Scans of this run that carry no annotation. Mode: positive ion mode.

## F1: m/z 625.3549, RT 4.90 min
393.9715 = 3, 413.9784 = 2, 455.9872 = 3, 475.9947 = 3, 477.9927 = 4, 540.0076 = 14, 541.0087 = 3, 558.0208 = 4, 622.0292 = 100, 623.0318 = 21

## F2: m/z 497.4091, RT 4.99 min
114.1033 = 11, 121.1001 = 6, 123.0418 = 10, 181.0829 = 7, 193.0880 = 10, 237.1150 = 8, 242.1888 = 25, 287.0600 = 13, 364.3200 = 8, 410.3256 = 16, 411.3244 = 7, 434.3357 = 10, 464.3505 = 7, 482.3537 = 8, 494.3165 = 6, 495.1320 = 10, 495.3024 = 9, 497.4064 = 100

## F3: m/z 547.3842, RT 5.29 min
157.1010 = 3, 197.1329 = 3, 219.0755 = 5, 237.1107 = 4, 264.2351 = 6, 291.2451 = 4, 309.2691 = 4, 310.2398 = 24, 311.2437 = 4, 327.2647 = 5, 334.2496 = 14, 352.2575 = 6, 394.3103 = 4, 397.3185 = 24, 398.3195 = 8, 544.3710 = 3, 545.3431 = 14, 547.3851 = 100

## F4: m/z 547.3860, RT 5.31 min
115.0920 = 4, 147.0417 = 5, 195.1189 = 3, 264.2372 = 9, 291.2445 = 6, 292.2240 = 6, 306.2548 = 7, 310.2420 = 38, 311.2439 = 5, 334.2499 = 11, 336.2502 = 3, 352.2599 = 16, 380.2896 = 7, 397.3174 = 25, 398.3160 = 4, 545.2615 = 4, 545.3542 = 12, 547.3843 = 100

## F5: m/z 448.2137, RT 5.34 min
121.1055 = 5, 133.0656 = 35, 133.1021 = 8, 134.0713 = 6, 142.0517 = 5, 146.0610 = 100, 147.0633 = 7, 159.1167 = 7, 171.1139 = 5, 186.0553 = 6, 197.1326 = 6, 203.1091 = 6, 253.1132 = 6, 253.1954 = 13, 271.2063 = 15, 272.2050 = 6

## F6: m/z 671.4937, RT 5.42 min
149.0956 = 4, 151.0729 = 5, 237.1169 = 8, 275.1960 = 5, 306.2564 = 4, 310.2362 = 13, 334.2481 = 8, 397.3159 = 7, 398.3178 = 4, 668.3061 = 4, 668.4713 = 4, 669.3853 = 5, 671.4976 = 100

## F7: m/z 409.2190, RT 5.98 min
84.0816 = 3, 95.0866 = 4, 98.9860 = 4, 179.1020 = 3, 238.2547 = 100, 239.2527 = 10, 256.2627 = 29, 257.2699 = 3, 336.2275 = 6, 349.1996 = 4, 371.1855 = 3, 392.2579 = 7

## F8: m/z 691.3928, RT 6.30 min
123.0421 = 5, 141.0918 = 3, 152.0676 = 3, 222.1108 = 5, 335.2025 = 3, 379.1876 = 3, 435.2489 = 4, 462.2592 = 5, 506.2555 = 3, 534.3343 = 3, 573.3560 = 3, 619.3314 = 14, 620.3273 = 6, 621.3329 = 4, 662.9954 = 3, 688.4362 = 3, 691.3876 = 100

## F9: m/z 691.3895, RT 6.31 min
135.0813 = 4, 137.0615 = 6, 171.1185 = 4, 177.0877 = 5, 181.0848 = 4, 221.1124 = 4, 239.0917 = 6, 307.1260 = 4, 406.0335 = 4, 407.1761 = 4, 419.2846 = 4, 619.3248 = 11, 620.3289 = 6, 663.3840 = 4, 688.4608 = 4, 689.3837 = 5, 689.4553 = 6, 691.3897 = 100

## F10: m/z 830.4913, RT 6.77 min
123.0435 = 5, 197.0733 = 3, 211.0937 = 3, 235.1290 = 2, 294.1353 = 4, 295.1477 = 3, 323.1491 = 3, 325.1281 = 3, 369.1869 = 2, 397.2000 = 3, 411.2168 = 4, 421.2368 = 4, 747.0191 = 3, 758.4203 = 3, 827.4781 = 4, 830.4877 = 100

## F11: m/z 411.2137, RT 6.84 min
119.0868 = 6, 128.0722 = 7, 129.1022 = 5, 133.1033 = 6, 149.1327 = 6, 191.1075 = 6, 211.0990 = 5, 237.1108 = 15, 409.2167 = 5, 411.2148 = 100

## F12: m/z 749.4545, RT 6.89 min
89.0584 = 3, 111.0802 = 3, 133.0858 = 4, 147.0822 = 3, 165.0959 = 3, 237.1113 = 3, 247.2099 = 3, 291.2337 = 3, 371.1806 = 2, 421.2309 = 3, 705.4248 = 6, 705.9247 = 3, 706.4265 = 2, 712.3638 = 3, 746.9360 = 3, 747.3915 = 3, 749.4488 = 100

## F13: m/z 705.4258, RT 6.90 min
89.0599 = 3, 102.0694 = 2, 121.0658 = 2, 123.0438 = 2, 133.0883 = 6, 147.0809 = 1, 166.0877 = 2, 177.1160 = 2, 247.2063 = 2, 291.2304 = 4, 495.2675 = 2, 649.3383 = 2, 661.3960 = 2, 661.8949 = 6, 689.4444 = 2, 702.4407 = 3, 703.4229 = 2, 705.4220 = 100

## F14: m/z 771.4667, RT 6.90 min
102.0682 = 4, 121.0667 = 4, 133.0866 = 8, 177.1179 = 4, 191.1858 = 3, 313.1710 = 4, 329.1591 = 4, 367.2133 = 3, 407.2093 = 4, 648.7692 = 3, 705.4172 = 3, 727.9256 = 9, 728.4416 = 3, 768.4546 = 4, 769.4100 = 6, 769.4611 = 6, 771.4617 = 100

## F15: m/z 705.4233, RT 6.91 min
89.0625 = 2, 133.0868 = 3, 163.1140 = 2, 247.2036 = 2, 250.1785 = 2, 291.2274 = 2, 311.1489 = 2, 401.1674 = 2, 429.2427 = 1, 661.3900 = 3, 661.8992 = 2, 662.4024 = 2, 702.4144 = 2, 703.4566 = 2, 705.4218 = 100

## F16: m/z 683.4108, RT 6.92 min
85.1023 = 2, 89.0614 = 2, 121.0651 = 2, 133.0865 = 3, 177.0885 = 2, 191.1136 = 2, 211.0918 = 2, 237.1124 = 2, 295.1577 = 2, 323.1556 = 2, 411.2218 = 2, 557.2977 = 3, 639.3861 = 2, 639.8902 = 2, 680.4161 = 3, 681.3375 = 3, 681.4197 = 2, 683.4089 = 100

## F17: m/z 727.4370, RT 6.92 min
123.0427 = 5, 123.0802 = 3, 133.0887 = 9, 137.0952 = 3, 163.1124 = 3, 166.0912 = 3, 177.0888 = 4, 235.1702 = 3, 237.1114 = 4, 247.1292 = 3, 253.1079 = 3, 323.1424 = 3, 435.2181 = 4, 683.8986 = 6, 684.4196 = 5, 724.9188 = 4, 725.4398 = 3, 727.4361 = 100

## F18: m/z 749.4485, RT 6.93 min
89.0622 = 4, 133.0835 = 4, 177.1103 = 5, 193.0812 = 7, 195.1008 = 5, 451.2318 = 4, 705.4211 = 4, 706.4233 = 4, 747.4327 = 4, 749.4471 = 100

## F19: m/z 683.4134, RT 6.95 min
123.0413 = 4, 126.0555 = 3, 133.0886 = 4, 135.1213 = 3, 147.0796 = 2, 177.1113 = 5, 237.1117 = 4, 247.2089 = 3, 251.1223 = 3, 277.1411 = 3, 323.1439 = 3, 557.2949 = 4, 639.8904 = 4, 680.4193 = 3, 681.3881 = 5, 683.4161 = 100

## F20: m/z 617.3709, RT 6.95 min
123.0443 = 5, 237.1162 = 4, 269.9392 = 5, 274.9317 = 6, 287.9498 = 6, 311.1432 = 5, 351.9647 = 10, 393.9704 = 6, 413.9777 = 10, 415.9742 = 8, 455.9876 = 13, 475.9915 = 13, 477.9932 = 25, 540.0092 = 57, 558.0178 = 19, 615.3570 = 6, 615.4427 = 6, 617.3693 = 100

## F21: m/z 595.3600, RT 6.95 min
85.1015 = 55, 121.0687 = 60, 123.0415 = 79, 193.0871 = 99, 195.0650 = 70, 205.1624 = 60, 227.1248 = 51, 247.2018 = 56, 251.1264 = 100, 277.1414 = 56, 279.1201 = 55, 293.1384 = 54, 353.2025 = 54, 468.2723 = 62, 581.3645 = 50, 593.4139 = 63

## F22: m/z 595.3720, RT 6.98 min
121.0653 = 2, 137.0589 = 1, 169.1044 = 1, 181.0848 = 1, 183.1027 = 1, 251.1271 = 2, 295.1115 = 1, 295.1398 = 1, 421.1932 = 2, 593.3250 = 2, 593.3900 = 2, 595.3799 = 100

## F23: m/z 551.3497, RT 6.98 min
91.0553 = 2, 109.1022 = 2, 123.0424 = 1, 135.0798 = 1, 135.1155 = 2, 191.0660 = 2, 209.0775 = 2, 221.0467 = 2, 237.1006 = 1, 379.1995 = 1, 481.2545 = 1, 523.2631 = 2, 548.3447 = 2, 549.2811 = 2, 549.3154 = 2, 549.6627 = 2, 551.3541 = 100

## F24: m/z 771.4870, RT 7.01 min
237.1024 = 1, 323.1465 = 2, 325.1570 = 2, 455.3231 = 1, 768.4952 = 1, 771.4854 = 100

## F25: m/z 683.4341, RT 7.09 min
123.0439 = 2, 181.0853 = 1, 197.0802 = 1, 209.0776 = 2, 237.1127 = 2, 277.3044 = 1, 339.1949 = 1, 349.1926 = 1, 434.2336 = 1, 451.2423 = 2, 680.4661 = 1, 681.4613 = 2, 683.4338 = 100

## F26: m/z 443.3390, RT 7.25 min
93.0708 = 8, 109.1042 = 8, 121.1020 = 10, 123.0434 = 9, 123.1197 = 7, 133.1027 = 8, 135.1180 = 10, 147.1158 = 15, 149.0990 = 15, 163.1493 = 10, 171.1187 = 8, 173.1325 = 11, 181.0866 = 7, 189.1666 = 7, 209.0785 = 6, 237.1100 = 6, 441.3289 = 7, 443.3356 = 100

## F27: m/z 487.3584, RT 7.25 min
95.0858 = 4, 109.1006 = 3, 121.0668 = 5, 121.1025 = 7, 149.1318 = 4, 161.1374 = 4, 175.1103 = 3, 191.1866 = 3, 197.1353 = 4, 205.0842 = 3, 209.0804 = 4, 223.0975 = 3, 471.3167 = 4, 472.3155 = 3, 484.3457 = 6, 485.3218 = 10, 487.3598 = 100

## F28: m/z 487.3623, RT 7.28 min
95.0903 = 3, 96.0898 = 3, 97.0650 = 4, 123.0403 = 3, 133.1011 = 3, 135.1152 = 3, 139.0757 = 3, 189.1629 = 4, 209.0909 = 3, 237.1058 = 3, 471.3116 = 8, 484.3472 = 4, 485.3313 = 8, 485.3561 = 9, 487.3601 = 100

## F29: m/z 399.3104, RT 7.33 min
95.0844 = 5, 107.0872 = 9, 149.1297 = 5, 197.0780 = 6, 197.1326 = 7, 237.1098 = 11, 343.2251 = 5, 399.3093 = 100

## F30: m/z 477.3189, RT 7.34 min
97.0663 = 7, 121.1043 = 6, 123.0432 = 8, 123.1203 = 6, 135.1154 = 4, 138.0620 = 5, 161.1337 = 7, 167.1060 = 5, 211.1024 = 5, 215.1792 = 4, 235.1004 = 5, 237.1090 = 5, 252.1005 = 5, 269.1493 = 6, 474.3495 = 6, 475.3396 = 9, 477.3191 = 100

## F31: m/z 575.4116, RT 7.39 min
123.0436 = 5, 139.0749 = 3, 181.0837 = 3, 209.0758 = 4, 211.0937 = 3, 235.0959 = 3, 237.1131 = 5, 253.1359 = 2, 262.1889 = 2, 283.2589 = 3, 311.1403 = 3, 343.2252 = 3, 573.3322 = 6, 573.3798 = 3, 575.4142 = 100

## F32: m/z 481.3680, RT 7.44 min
93.0734 = 5, 95.0867 = 5, 121.1014 = 5, 123.0421 = 7, 127.8297 = 5, 165.0520 = 7, 177.0909 = 5, 179.0682 = 10, 181.0867 = 11, 197.0817 = 7, 233.1164 = 7, 237.1119 = 12, 295.1491 = 9, 355.2152 = 5, 417.3381 = 5, 478.3316 = 7, 479.3249 = 12, 481.3663 = 100

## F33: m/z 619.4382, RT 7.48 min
274.9336 = 5, 290.9301 = 9, 331.9566 = 11, 333.9517 = 5, 351.9691 = 7, 373.9651 = 7, 393.9716 = 19, 395.9740 = 7, 413.9795 = 16, 415.9729 = 13, 455.9871 = 21, 475.9952 = 24, 477.9888 = 51, 540.0075 = 94, 541.0116 = 12, 558.0146 = 27, 617.4062 = 7, 619.4404 = 100

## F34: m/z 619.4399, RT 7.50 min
287.9501 = 6, 289.9431 = 8, 291.9364 = 4, 329.9600 = 6, 331.9534 = 6, 351.9623 = 9, 393.9720 = 20, 413.9795 = 10, 415.9769 = 11, 455.9902 = 21, 457.9886 = 7, 475.9925 = 17, 477.9908 = 25, 478.9774 = 6, 540.0065 = 100, 541.0027 = 6, 558.0151 = 29, 619.4397 = 76

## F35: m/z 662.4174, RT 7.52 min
181.0869 = 5, 222.1111 = 5, 263.1370 = 5, 277.1508 = 2, 335.1956 = 3, 363.1946 = 4, 435.2453 = 2, 449.2636 = 3, 462.2620 = 10, 476.2812 = 13, 477.2847 = 3, 534.3133 = 6, 548.3320 = 5, 549.3488 = 2, 589.3594 = 45, 590.3600 = 12, 605.3616 = 3, 662.4193 = 100

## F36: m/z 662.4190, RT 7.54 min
150.0548 = 2, 222.1113 = 7, 277.1528 = 3, 335.1932 = 5, 349.2106 = 2, 377.2088 = 5, 435.2481 = 2, 462.2606 = 10, 463.2678 = 3, 476.2746 = 18, 477.2795 = 6, 534.3176 = 6, 543.3560 = 3, 548.3316 = 8, 589.3600 = 49, 590.3625 = 19, 591.3643 = 4, 662.4183 = 100

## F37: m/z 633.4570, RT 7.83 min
123.0407 = 8, 125.0211 = 5, 211.1005 = 8, 237.1123 = 5, 295.1547 = 7, 335.1788 = 5, 363.1393 = 6, 401.3040 = 5, 631.3461 = 5, 631.4376 = 12, 633.4549 = 100

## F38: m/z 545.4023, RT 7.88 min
67.9127 = 4, 123.0426 = 5, 151.1090 = 4, 177.0858 = 3, 197.0801 = 6, 237.1066 = 4, 239.1261 = 3, 267.1255 = 4, 271.1161 = 3, 375.1728 = 5, 429.2324 = 3, 521.2483 = 6, 542.4404 = 4, 543.3951 = 6, 545.4060 = 100

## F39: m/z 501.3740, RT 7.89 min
123.0431 = 6, 147.1174 = 2, 175.0395 = 2, 179.1098 = 3, 181.0854 = 4, 195.0994 = 3, 219.0998 = 3, 219.1381 = 2, 223.0950 = 4, 236.1410 = 3, 255.1250 = 3, 279.1604 = 3, 295.1541 = 3, 313.1303 = 3, 498.3639 = 8, 499.2946 = 2, 499.3751 = 16, 501.3766 = 100

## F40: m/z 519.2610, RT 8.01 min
95.0889 = 3, 123.0825 = 3, 197.0766 = 5, 211.0953 = 3, 251.0490 = 6, 253.1457 = 3, 269.1368 = 3, 307.1134 = 4, 307.1606 = 3, 363.1711 = 7, 419.2279 = 3, 449.2706 = 4, 459.3386 = 3, 462.2519 = 3, 493.2550 = 3, 517.3445 = 4, 517.3835 = 7, 519.2624 = 100

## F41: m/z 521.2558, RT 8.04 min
181.0835 = 2, 193.0860 = 1, 295.1574 = 1, 433.2084 = 2, 433.2389 = 2, 434.2482 = 2, 448.2360 = 3, 449.2737 = 5, 462.2455 = 4, 463.2639 = 2, 479.3157 = 1, 493.2544 = 5, 494.2535 = 2, 506.2270 = 1, 519.2625 = 33, 519.3558 = 1, 519.3957 = 1, 521.2556 = 100

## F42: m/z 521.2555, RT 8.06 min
121.1035 = 2, 221.1151 = 2, 237.1101 = 2, 281.1404 = 2, 405.2151 = 2, 417.3151 = 2, 433.2044 = 3, 448.2251 = 2, 449.2722 = 4, 450.2740 = 3, 462.2418 = 5, 463.2607 = 2, 463.3297 = 2, 493.2603 = 5, 494.2642 = 2, 519.2617 = 30, 519.3814 = 3, 521.2549 = 100

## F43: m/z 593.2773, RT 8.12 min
137.0626 = 8, 151.0788 = 6, 165.0912 = 6, 177.0915 = 7, 179.1098 = 7, 209.0824 = 8, 223.0967 = 6, 225.0721 = 6, 237.1076 = 7, 251.1285 = 7, 265.1048 = 6, 295.1570 = 6, 351.1776 = 9, 533.2440 = 19, 534.2559 = 10, 591.2646 = 12, 591.4133 = 6, 593.2764 = 100

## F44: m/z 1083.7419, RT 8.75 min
1083.7380 = 100

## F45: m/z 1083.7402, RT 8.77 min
309.2047 = 1, 1083.7437 = 100

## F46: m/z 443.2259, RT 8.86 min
95.0865 = 6, 109.1008 = 7, 123.0425 = 17, 135.1203 = 7, 149.0981 = 7, 179.1049 = 6, 181.0831 = 8, 189.1671 = 6, 191.1823 = 9, 193.0846 = 8, 197.0798 = 7, 235.1329 = 7, 235.1750 = 9, 237.1097 = 10, 251.1265 = 8, 287.2376 = 9, 295.1558 = 9, 441.3734 = 100

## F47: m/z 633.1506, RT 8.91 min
123.0440 = 10, 181.0824 = 3, 197.0811 = 7, 209.0801 = 7, 225.0666 = 3, 265.1430 = 3, 279.1214 = 3, 295.1520 = 4, 297.1341 = 3, 329.2458 = 4, 355.0744 = 3, 356.0783 = 3, 357.0692 = 5, 630.5201 = 3, 631.3047 = 4, 631.3405 = 4, 631.4781 = 10, 633.1509 = 100

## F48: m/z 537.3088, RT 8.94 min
123.0423 = 19, 181.0862 = 6, 193.0826 = 6, 195.1008 = 7, 209.0800 = 7, 221.1151 = 6, 235.1325 = 7, 237.1118 = 11, 251.1256 = 5, 282.2804 = 6, 291.1159 = 6, 293.1367 = 7, 295.1478 = 6, 365.1830 = 5, 477.2422 = 5, 535.2742 = 23, 535.3723 = 10, 537.3144 = 100

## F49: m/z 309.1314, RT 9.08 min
83.0859 = 40, 88.0764 = 59, 97.0677 = 29, 102.0901 = 39, 105.0704 = 33, 123.0439 = 54, 123.1197 = 28, 125.0980 = 44, 137.0572 = 53, 149.1316 = 41, 181.0828 = 47, 193.0840 = 34, 218.8749 = 40, 237.1089 = 89, 249.1084 = 82, 251.1264 = 100, 307.1530 = 91, 309.1314 = 80

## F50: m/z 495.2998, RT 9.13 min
123.0436 = 16, 137.0605 = 4, 163.0764 = 5, 177.0912 = 5, 181.0843 = 8, 193.0832 = 6, 195.0982 = 8, 209.0787 = 12, 223.0567 = 4, 237.1074 = 12, 251.1250 = 7, 277.1368 = 5, 295.1535 = 8, 437.2267 = 5, 493.2407 = 11, 493.3229 = 6, 493.3657 = 6, 495.2992 = 100

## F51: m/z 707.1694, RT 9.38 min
123.0446 = 2, 137.0569 = 4, 181.0856 = 3, 197.0795 = 3, 209.0802 = 4, 211.0970 = 3, 237.1108 = 3, 255.1229 = 4, 300.0706 = 3, 355.0704 = 3, 356.0753 = 4, 357.0678 = 3, 358.0653 = 2, 361.0266 = 2, 367.1756 = 3, 385.1867 = 3, 705.5071 = 2, 707.1700 = 100

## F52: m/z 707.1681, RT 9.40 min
123.0432 = 2, 181.0844 = 3, 195.0974 = 2, 209.0792 = 2, 237.1118 = 3, 295.1527 = 2, 325.1633 = 2, 351.1810 = 2, 355.0663 = 2, 356.0728 = 3, 357.0710 = 4, 358.0697 = 2, 369.1857 = 2, 704.5027 = 2, 705.3805 = 3, 705.4746 = 2, 705.5408 = 2, 707.1681 = 100

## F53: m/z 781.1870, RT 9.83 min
181.0884 = 3, 209.0830 = 3, 223.0646 = 3, 237.1111 = 4, 283.1154 = 4, 285.0079 = 2, 295.1428 = 2, 299.0639 = 3, 355.0711 = 4, 356.0719 = 4, 357.0693 = 7, 358.0627 = 2, 361.0254 = 3, 381.1920 = 2, 397.1719 = 2, 425.2162 = 3, 779.5869 = 2, 781.1882 = 100

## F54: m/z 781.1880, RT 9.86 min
123.0391 = 6, 179.0699 = 4, 181.0858 = 8, 195.0996 = 6, 197.0817 = 4, 223.0675 = 4, 223.0943 = 6, 237.1094 = 4, 255.1197 = 4, 295.1528 = 6, 351.1798 = 4, 355.0724 = 4, 357.0732 = 7, 359.0252 = 3, 365.1945 = 4, 385.1791 = 4, 779.5831 = 5, 781.1887 = 100

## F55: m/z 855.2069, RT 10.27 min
123.0413 = 11, 137.0581 = 4, 181.0831 = 6, 237.1046 = 5, 299.0589 = 8, 309.1667 = 6, 311.1492 = 6, 355.0745 = 12, 356.0705 = 10, 357.0676 = 12, 359.0314 = 5, 360.0232 = 4, 383.1632 = 4, 397.1845 = 5, 441.1777 = 4, 483.2552 = 6, 853.4639 = 9, 855.2057 = 100

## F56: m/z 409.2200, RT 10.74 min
123.0418 = 33, 177.0885 = 24, 179.0688 = 69, 179.1059 = 22, 181.0840 = 21, 193.0824 = 18, 195.1009 = 20, 223.0952 = 40, 237.1104 = 100, 277.1453 = 18, 291.1574 = 18, 295.1531 = 23, 349.1602 = 25, 349.2009 = 23, 351.1776 = 42, 407.2035 = 27, 407.2409 = 17, 409.2159 = 34

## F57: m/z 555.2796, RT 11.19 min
123.0429 = 65, 158.9648 = 34, 179.0665 = 29, 181.0835 = 67, 195.0992 = 53, 209.0806 = 42, 223.0943 = 43, 237.1090 = 100, 251.1256 = 48, 267.1231 = 41, 295.1517 = 48, 309.1672 = 36, 351.1780 = 32, 369.1879 = 35, 427.2382 = 28, 552.6357 = 52, 553.2611 = 30, 553.2975 = 33

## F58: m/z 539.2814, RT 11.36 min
123.0427 = 12, 163.0755 = 8, 179.0695 = 10, 181.0840 = 12, 193.0821 = 8, 195.1002 = 13, 209.0788 = 8, 223.0962 = 7, 235.1303 = 9, 237.1124 = 20, 281.2973 = 17, 282.2804 = 100, 283.2831 = 23, 295.1539 = 9, 299.3057 = 18, 353.1901 = 8, 537.2665 = 8, 539.2843 = 10

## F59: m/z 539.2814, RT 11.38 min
123.0413 = 14, 181.0846 = 12, 193.0843 = 8, 195.0979 = 10, 223.0950 = 9, 235.1320 = 9, 237.1101 = 27, 251.1259 = 10, 281.2962 = 20, 282.2792 = 100, 283.2833 = 14, 293.1363 = 7, 295.1524 = 17, 299.3045 = 27, 311.1451 = 7, 537.2612 = 12, 537.3218 = 8, 539.2856 = 7

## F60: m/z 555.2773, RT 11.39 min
123.0428 = 100, 181.0847 = 80, 193.0862 = 40, 195.0993 = 83, 197.0773 = 38, 209.0781 = 36, 223.0965 = 45, 237.1108 = 61, 239.1290 = 40, 251.1274 = 41, 253.1421 = 35, 267.1191 = 41, 295.1529 = 68, 309.1684 = 48, 311.1463 = 58, 325.1638 = 46, 552.6368 = 38, 553.2950 = 35

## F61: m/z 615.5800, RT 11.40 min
123.0423 = 8, 137.0570 = 8, 181.0864 = 7, 193.0845 = 4, 195.1001 = 6, 197.0790 = 8, 209.0779 = 4, 237.1089 = 11, 255.1208 = 5, 283.1152 = 4, 295.1512 = 8, 311.1439 = 5, 329.1593 = 4, 341.1598 = 4, 409.2215 = 4, 613.3268 = 6, 613.5203 = 5, 615.5792 = 100

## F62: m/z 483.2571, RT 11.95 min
123.0427 = 48, 177.0897 = 19, 179.0679 = 25, 181.0848 = 44, 193.0830 = 18, 195.0991 = 24, 197.0811 = 13, 221.1167 = 15, 223.0942 = 27, 235.1315 = 15, 237.1089 = 100, 251.1263 = 24, 293.1363 = 15, 295.1536 = 40, 351.1788 = 24, 481.2494 = 23, 481.2799 = 36, 483.2526 = 36

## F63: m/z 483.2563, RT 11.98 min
123.0408 = 43, 137.0595 = 25, 177.0893 = 30, 179.0679 = 31, 181.0835 = 49, 193.0841 = 26, 195.1013 = 37, 197.0788 = 23, 209.0785 = 23, 223.0943 = 29, 235.1299 = 26, 237.1106 = 100, 251.1272 = 23, 277.1428 = 16, 295.1505 = 52, 351.1833 = 19, 481.2733 = 28, 483.2579 = 41

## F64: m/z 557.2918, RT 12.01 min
123.0420 = 88, 158.9654 = 39, 181.0847 = 62, 193.0849 = 30, 195.0989 = 49, 197.0784 = 35, 209.0788 = 36, 216.9226 = 29, 223.0947 = 25, 226.9547 = 41, 237.1114 = 100, 251.1255 = 35, 253.1059 = 30, 255.1217 = 27, 295.1531 = 44, 311.1492 = 38, 351.1800 = 28, 555.3026 = 38

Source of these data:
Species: Ceratotherium simum simum
Instrument: maXis
Preparation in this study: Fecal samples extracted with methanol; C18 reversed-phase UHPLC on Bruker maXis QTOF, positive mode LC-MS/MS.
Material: feces
Method: C18 UHPLC, Bruker maXis QTOF, positive mode
Extract: methanol
Title: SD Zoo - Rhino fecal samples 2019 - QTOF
